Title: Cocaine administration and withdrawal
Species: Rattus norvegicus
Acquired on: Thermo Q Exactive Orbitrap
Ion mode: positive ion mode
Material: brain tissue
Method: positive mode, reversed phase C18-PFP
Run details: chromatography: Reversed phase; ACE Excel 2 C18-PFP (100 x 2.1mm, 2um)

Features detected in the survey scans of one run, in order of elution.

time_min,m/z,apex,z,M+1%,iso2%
3.11,636.6,3.7e4,-,-,-
3.11,765.7,3.7e4,-,-,-
3.11,482.8,3.6e4,-,-,-
3.11,277.0,3.6e4,-,-,-
3.11,832.2,3.4e4,-,-,-
3.11,740.6,3.3e4,-,-,-
3.11,889.1,3.2e4,-,-,-
3.11,741.5,2.6e4,-,-,-
3.12,684.3,1.0e5,-,-,-
3.12,694.7,8.3e4,1,41,-
3.12,565.2,7.6e4,-,-,-
3.12,605.9,6.9e4,-,-,-
3.12,607.9,6.7e4,-,-,-
3.12,855.3,6.6e4,-,-,-
3.12,861.5,6.4e4,-,-,-
3.12,841.1,5.7e4,-,-,-
3.12,835.1,5.7e4,1,42,-
3.12,649.8,5.5e4,1,31,-
3.12,619.2,4.6e4,-,-,-
3.12,783.6,4.6e4,-,-,-
3.12,608.5,4.5e4,-,-,-
3.12,680.1,4.4e4,-,-,-
3.12,943.7,3.9e4,1,65,-
3.12,672.4,3.5e4,-,-,-
3.12,653.9,3.4e4,-,-,-
3.12,646.1,3.3e4,-,-,-
3.12,834.0,3.1e4,-,-,-
3.12,346.2,3.1e4,-,-,-
3.12,882.7,3.1e4,-,-,-
3.12,782.5,2.9e4,-,-,-
3.12,885.7,2.9e4,-,-,-
3.12,633.6,2.9e4,-,-,-
3.12,757.2,1.1e5,-,-,-
3.12,748.2,5.9e4,-,-,-
3.12,746.1,3.8e4,-,-,-
3.12,293.2,3.6e4,-,-,-
3.12,853.1,3.5e4,-,-,-
3.12,850.0,3.4e4,-,-,-
3.12,739.6,2.8e4,-,-,-
3.13,894.9,1.1e5,1,30,-
3.13,708.1,8.4e4,-,-,-
3.13,925.7,6.5e4,-,-,-
3.13,596.9,5.7e4,-,-,-
3.13,759.7,5.4e4,-,-,-
3.13,754.6,5.0e4,-,-,-
3.13,908.6,4.5e4,-,-,-
3.13,188.1,4.0e4,-,-,-
3.13,804.9,3.9e4,-,-,-
3.13,909.2,3.1e4,-,-,-
3.13,566.8,2.6e4,-,-,-
3.14,895.4,1.1e5,-,-,-
3.14,748.5,8.0e4,-,-,-
3.14,959.5,7.8e4,1,64,-
3.14,707.7,4.5e4,-,-,-
3.14,795.1,3.2e4,-,-,-
3.14,506.4,3.0e4,1,39,-
3.14,648.2,2.7e4,-,-,-
3.14,720.6,1.0e5,1,38,-
3.14,561.6,5.9e4,-,-,-
3.14,594.4,4.9e4,1,33,-
3.14,597.5,4.6e4,-,-,-
3.14,767.5,4.1e4,-,-,-
3.14,584.6,3.8e4,-,-,-
3.14,159.2,3.1e4,-,-,-
3.14,307.3,3.0e4,-,-,-
3.15,751.8,4.2e4,-,-,-
3.15,769.9,3.5e4,-,-,-
3.15,981.9,3.1e4,-,-,-
3.15,791.1,2.8e4,-,-,-
3.15,688.5,2.6e4,-,-,-
3.16,769.3,9.2e4,-,-,-
3.16,228.1,3.9e4,-,-,-
3.16,603.2,3.2e4,-,-,-
3.16,981.4,2.8e4,1,84,-
3.16,818.7,2.8e4,-,-,-
3.16,868.3,2.6e4,-,-,-
3.17,692.8,4.9e4,-,-,-
3.17,359.3,4.4e4,-,-,-
3.17,645.0,3.5e4,-,-,-
3.17,724.9,2.9e4,-,-,-
3.17,841.4,2.6e4,-,-,-
3.17,791.7,5.0e4,-,-,-
3.17,104.3,3.9e4,-,-,-
3.17,588.7,3.5e4,-,-,-
3.17,525.5,3.5e4,-,-,-
3.17,826.4,3.2e4,-,-,-
3.17,503.3,2.9e4,-,-,-
3.18,792.1,7.5e4,-,-,-
3.18,815.6,7.0e4,1,42,26
3.18,583.3,5.5e4,-,-,-
3.18,690.6,3.3e4,1,46,-
3.18,917.1,3.2e4,-,-,-
3.18,776.6,3.0e4,1,76,-
3.18,881.4,2.9e4,1,52,-
3.19,785.3,9.0e4,-,-,-
3.19,583.0,5.3e4,-,-,-
3.19,587.8,4.5e4,-,-,-
3.19,174.1,3.6e4,-,-,-
3.19,362.2,3.5e4,-,-,-
3.19,232.1,3.3e4,-,-,-
3.19,361.1,3.0e4,-,-,-
3.19,772.7,2.6e4,1,78,-
3.20,185.3,1.1e5,-,-,-
3.20,698.0,7.9e4,-,-,-
3.20,699.0,6.0e4,-,-,-
3.20,723.3,4.0e4,-,-,-
3.20,250.1,3.8e4,-,-,-
3.20,313.2,3.7e4,-,-,-
3.20,903.6,3.4e4,-,-,-
3.20,704.9,3.1e4,-,-,-
3.20,799.8,3.0e4,-,-,-
3.20,962.5,2.9e4,-,-,-
3.20,731.9,2.9e4,-,-,-
3.20,939.0,2.6e4,1,88,-
3.20,881.7,2.6e4,1,59,-
3.20,705.9,2.6e4,1,65,-
3.20,923.7,4.7e4,1,65,-
3.20,762.2,4.6e4,-,-,-
3.20,905.3,3.4e4,1,69,-
3.20,704.3,3.2e4,-,-,-
3.20,176.1,3.1e4,-,-,-
3.20,611.3,3.0e4,-,-,-
3.20,740.1,3.0e4,-,-,-
3.20,927.9,2.9e4,-,-,-
3.20,809.0,2.7e4,-,-,-
3.21,496.3,4.1e4,-,-,-
3.21,904.8,3.5e4,-,-,-
3.21,672.0,3.3e4,-,-,-
3.21,729.4,3.2e4,-,-,-
3.21,370.3,2.9e4,-,-,-
3.21,923.2,2.7e4,-,-,-
3.22,495.3,5.8e4,-,-,-
3.22,710.1,4.8e4,-,-,-
3.22,714.1,3.2e4,-,-,-
3.22,718.4,8.1e4,-,-,-
3.22,893.2,6.8e4,-,-,-
3.22,315.2,5.6e4,-,-,-
3.22,746.7,3.6e4,-,-,-
3.22,669.1,3.6e4,-,-,-
3.22,143.2,3.5e4,-,-,-
3.23,892.6,8.9e4,-,-,-
3.23,813.3,5.0e4,-,-,-
3.23,969.2,4.3e4,-,-,-
3.23,316.2,3.9e4,-,-,-
3.23,664.1,3.1e4,-,-,-
3.23,550.2,2.8e4,-,-,-
3.23,664.9,2.6e4,-,-,-
3.24,860.4,5.2e4,1,52,-
3.24,638.4,4.1e4,1,42,-
3.24,124.2,3.2e4,-,-,-
3.24,689.0,3.0e4,-,-,-
3.24,964.1,2.6e4,-,-,-
3.25,194.1,6.5e4,-,-,-
3.25,860.7,4.8e4,-,-,-
3.25,177.0,3.9e4,-,-,-
3.25,902.4,3.2e4,1,91,-
3.26,741.1,8.2e4,1,30,-
3.26,248.1,6.2e4,-,-,-
3.26,547.1,4.3e4,-,-,-
3.26,192.2,3.7e4,-,-,-
3.26,247.3,3.3e4,-,-,-
3.27,759.1,4.0e4,-,-,-
3.27,764.0,3.9e4,1,73,-
3.27,141.2,3.1e4,-,-,-
3.27,744.3,6.2e4,-,-,-
3.27,797.8,4.5e4,1,74,-
3.27,569.4,2.6e4,-,-,-
3.28,798.0,8.8e4,-,-,-
3.28,462.4,5.8e4,-,-,-
3.28,463.4,4.1e4,-,-,-
3.28,638.8,3.8e4,1,31,-
3.28,731.6,3.6e4,-,-,-
3.28,845.6,2.6e4,-,-,-
3.29,752.9,5.7e4,-,-,-
3.29,914.4,2.6e4,-,-,-
3.30,173.0,5.8e4,-,-,-
3.30,301.0,5.1e4,-,-,-
3.30,635.8,4.4e4,-,-,-
3.31,794.6,7.8e4,-,-,-
3.31,782.4,6.3e4,1,36,-
3.31,813.9,4.5e4,1,47,-
3.31,300.2,2.8e4,-,-,-
3.31,774.4,2.8e4,-,-,-
3.31,926.4,2.7e4,-,-,-
3.32,876.0,4.8e4,1,66,-
3.32,924.2,4.7e4,1,30,-
3.32,783.0,4.3e4,-,-,-
3.32,846.5,3.1e4,-,-,-
3.32,636.1,3.0e4,1,45,-
3.32,811.0,2.7e4,-,-,-
3.32,197.0,9.6e4,-,-,-
3.32,214.0,9.6e4,-,-,-
3.32,703.5,8.4e4,-,-,-
3.32,924.6,8.1e4,-,-,-
3.32,280.2,4.2e4,-,-,-
3.32,350.2,3.8e4,1,30,-
3.32,793.7,3.4e4,-,-,-
3.32,682.3,3.0e4,-,-,-
3.33,702.7,1.1e5,-,-,-
3.33,896.6,3.0e4,-,-,-
3.33,265.1,2.7e4,-,-,-
3.34,645.2,7.1e4,-,-,-
3.34,859.6,4.8e4,-,-,-
3.34,948.4,4.2e4,1,75,-
3.34,839.0,2.8e4,-,-,-
3.34,718.1,2.7e4,-,-,-
3.34,594.4,2.6e4,1,55,-
3.35,860.1,4.1e4,-,-,-
3.35,896.1,3.6e4,-,-,-
3.35,841.1,3.3e4,-,-,-
3.35,175.0,3.9e4,-,-,-
3.35,874.9,3.0e4,-,-,-
3.35,777.4,3.0e4,1,42,-
3.36,791.1,3.8e4,1,70,29
3.36,828.5,2.7e4,1,81,-
3.36,806.7,2.6e4,-,-,-
3.37,613.5,3.7e4,1,43,-
3.37,292.2,3.7e4,-,-,-
3.37,315.5,3.2e4,-,-,-
3.37,473.8,3.6e4,-,-,-
3.37,546.9,3.1e4,1,41,-
3.37,765.7,3.0e4,-,-,-
3.38,244.1,4.9e4,-,-,-
3.38,884.9,3.4e4,-,-,-
3.38,664.7,3.4e4,-,-,-
3.38,739.8,3.1e4,1,51,-
3.38,982.7,2.6e4,-,-,-
3.39,355.2,4.6e4,-,-,-
3.39,692.3,3.3e4,-,-,-
3.39,933.4,3.1e4,1,62,-
3.39,705.9,2.7e4,-,-,-
3.39,983.9,2.7e4,-,-,-
3.40,263.9,8.5e4,-,-,-
3.40,372.3,5.4e4,-,-,-
3.40,923.6,5.2e4,-,-,-
3.40,377.2,3.6e4,-,-,-
3.40,831.3,3.0e4,-,-,-
3.40,882.7,2.8e4,-,-,-
3.40,247.2,1.1e5,-,-,-
3.40,918.3,3.6e4,-,-,-
3.41,697.3,1.0e5,1,23,-
3.41,870.3,6.7e4,-,-,-
3.41,212.9,5.5e4,-,-,-
3.41,918.8,3.9e4,-,-,-
3.41,206.9,3.5e4,-,-,-
3.41,922.9,3.2e4,-,-,-
3.42,187.0,8.0e4,-,-,-
3.42,469.1,4.9e4,-,-,-
3.42,725.5,4.4e4,-,-,-
3.42,208.1,3.8e4,-,-,-
3.42,638.4,3.0e4,1,45,-
3.42,258.2,3.0e4,-,-,-
3.42,95.1,5.3e4,-,-,-
3.42,732.4,4.4e4,-,-,-
3.42,952.7,3.0e4,-,-,-
3.43,329.8,3.4e4,-,-,-
3.43,976.6,3.2e4,1,39,-
3.43,735.6,2.7e4,-,-,-
3.44,726.6,4.4e4,-,-,-
3.44,802.9,4.1e4,-,-,-
3.44,781.2,3.1e4,-,-,-
3.44,684.7,2.8e4,-,-,-
3.45,335.3,8.9e4,1,13,-
3.45,449.8,8.5e4,1,40,19
3.45,448.0,7.2e4,-,-,-
3.45,423.2,5.6e4,-,-,-
3.45,312.0,5.1e4,-,-,-
3.45,768.0,5.0e4,-,-,-
3.45,315.9,4.6e4,-,-,-
3.45,580.0,4.5e4,1,51,-
3.45,468.6,3.9e4,-,-,-
3.45,802.0,3.8e4,-,-,-
3.45,415.1,3.8e4,-,-,-
3.45,747.9,3.7e4,1,64,-
3.45,764.8,3.7e4,-,-,-
3.45,683.6,3.6e4,-,-,-
3.45,424.2,3.4e4,-,-,-
3.45,896.4,3.4e4,-,-,-
3.45,752.1,3.3e4,-,-,-
3.45,241.0,3.2e4,-,-,-
3.45,863.0,3.1e4,-,-,-
3.45,825.9,2.7e4,-,-,-
3.45,635.5,2.7e4,-,-,-
3.45,804.4,2.6e4,-,-,-
3.45,396.4,2.6e4,-,-,-
3.45,708.5,1.1e5,1,50,-
3.45,602.8,1.0e5,-,-,-
3.45,604.8,9.0e4,-,-,-
3.45,598.9,8.9e4,1,54,28
3.45,919.3,7.8e4,-,-,-
3.45,606.9,7.4e4,-,-,-
3.45,352.2,7.3e4,1,38,-
3.45,330.8,6.9e4,-,-,-
3.45,850.7,6.8e4,1,27,-
3.45,605.9,6.8e4,-,-,-
3.45,632.3,5.4e4,1,23,-
3.45,684.0,5.2e4,-,-,-
3.45,795.7,4.9e4,-,-,-
3.45,793.4,4.1e4,-,-,-
3.45,734.8,4.1e4,-,-,-
3.45,785.1,4.1e4,-,-,-
3.45,240.1,4.1e4,-,-,-
3.45,783.3,3.9e4,-,-,-
3.45,785.7,3.6e4,-,-,-
3.45,704.5,3.6e4,-,-,-
3.45,375.4,3.5e4,-,-,-
3.45,318.3,3.1e4,-,-,-
3.45,806.2,2.9e4,-,-,-
3.45,380.8,2.9e4,-,-,-
3.45,808.4,2.8e4,-,-,-
3.45,864.4,2.7e4,-,-,-
3.45,311.1,2.7e4,-,-,-
3.45,811.6,2.6e4,-,-,-
3.46,136.2,9.3e4,-,-,-
3.46,766.3,8.6e4,-,-,-
3.46,314.9,7.8e4,-,-,-
3.46,179.3,7.2e4,-,-,-
3.46,603.9,7.0e4,-,-,-
3.46,579.0,6.2e4,-,-,-
3.46,436.8,4.8e4,1,45,-
3.46,794.2,4.7e4,-,-,-
3.46,593.1,4.6e4,-,-,-
3.46,616.0,4.3e4,1,64,-
3.46,427.2,4.2e4,-,-,-
3.46,332.0,3.9e4,-,-,-
3.46,749.5,3.5e4,-,-,-
3.46,733.4,3.0e4,-,-,-
3.46,917.0,3.0e4,1,83,-
3.46,725.1,2.9e4,-,-,-
3.46,682.5,2.9e4,-,-,-
3.46,869.9,2.7e4,-,-,-
3.46,670.8,2.6e4,-,-,-
3.47,255.2,6.5e4,-,-,-
3.47,690.8,6.0e4,-,-,-
3.47,134.3,5.7e4,-,-,-
3.47,884.8,5.3e4,-,-,-
3.47,607.8,5.2e4,-,-,-
3.47,298.0,4.8e4,-,-,-
3.47,425.2,4.5e4,-,-,-
3.47,467.9,4.3e4,-,-,-
3.47,759.2,3.9e4,-,-,-
3.47,358.8,3.7e4,-,-,-
3.47,592.2,3.7e4,-,-,-
3.47,902.5,3.0e4,-,-,-
3.47,741.5,2.8e4,-,-,-
3.47,297.1,2.8e4,-,-,-
3.47,609.8,2.6e4,-,-,-
3.47,838.6,2.6e4,-,-,-
3.47,930.7,2.6e4,-,-,-
3.47,445.9,1.1e5,-,-,-
3.47,250.1,8.5e4,-,-,-
3.47,446.9,6.2e4,-,-,-
3.47,215.2,4.1e4,-,-,-
3.47,444.9,4.0e4,-,-,-
3.47,757.4,3.7e4,-,-,-
3.47,588.9,3.5e4,-,-,-
3.47,693.7,3.0e4,-,-,-
3.48,320.3,3.6e4,-,-,-
3.48,329.3,3.4e4,-,-,-
3.48,289.1,3.4e4,-,-,-
3.48,394.0,3.4e4,-,-,-
3.48,731.8,2.9e4,-,-,-
3.48,743.2,2.8e4,-,-,-
3.48,750.6,2.6e4,-,-,-
3.48,444.1,2.6e4,-,-,-
3.49,117.2,4.6e4,-,-,-
3.49,913.4,2.7e4,-,-,-
3.49,214.0,7.9e4,-,-,-
3.49,921.2,3.5e4,-,-,-
3.49,140.2,2.9e4,-,-,-
3.49,350.2,2.6e4,-,-,-
3.50,710.6,7.2e4,1,26,17
3.50,718.9,5.7e4,-,-,-
3.50,260.1,4.4e4,-,-,-
3.50,776.5,3.9e4,-,-,-
3.50,682.3,3.3e4,-,-,-
3.51,719.6,6.5e4,-,-,-
3.51,817.9,4.8e4,-,-,-
3.51,366.2,4.8e4,1,27,-
3.51,686.5,3.4e4,-,-,-
3.52,696.3,9.6e4,-,-,-
3.52,390.3,7.7e4,1,38,-
3.52,340.3,4.1e4,-,-,-
3.52,817.4,3.4e4,-,-,-
3.52,977.1,2.6e4,-,-,-
3.52,95.3,8.5e4,-,-,-
3.52,348.7,6.3e4,-,-,-
3.52,359.6,4.5e4,1,29,-
3.52,314.1,3.2e4,-,-,-
3.52,916.5,3.0e4,-,-,-
3.52,877.1,2.8e4,-,-,-
3.52,301.2,2.7e4,-,-,-
3.53,218.1,6.3e4,-,-,-
3.53,824.5,4.9e4,-,-,-
3.53,687.1,3.5e4,-,-,-
3.53,916.2,2.9e4,-,-,-
3.53,970.9,2.7e4,1,89,-
3.54,416.3,4.4e4,-,-,-
3.54,399.4,3.8e4,-,-,-
3.54,814.5,3.4e4,1,57,-
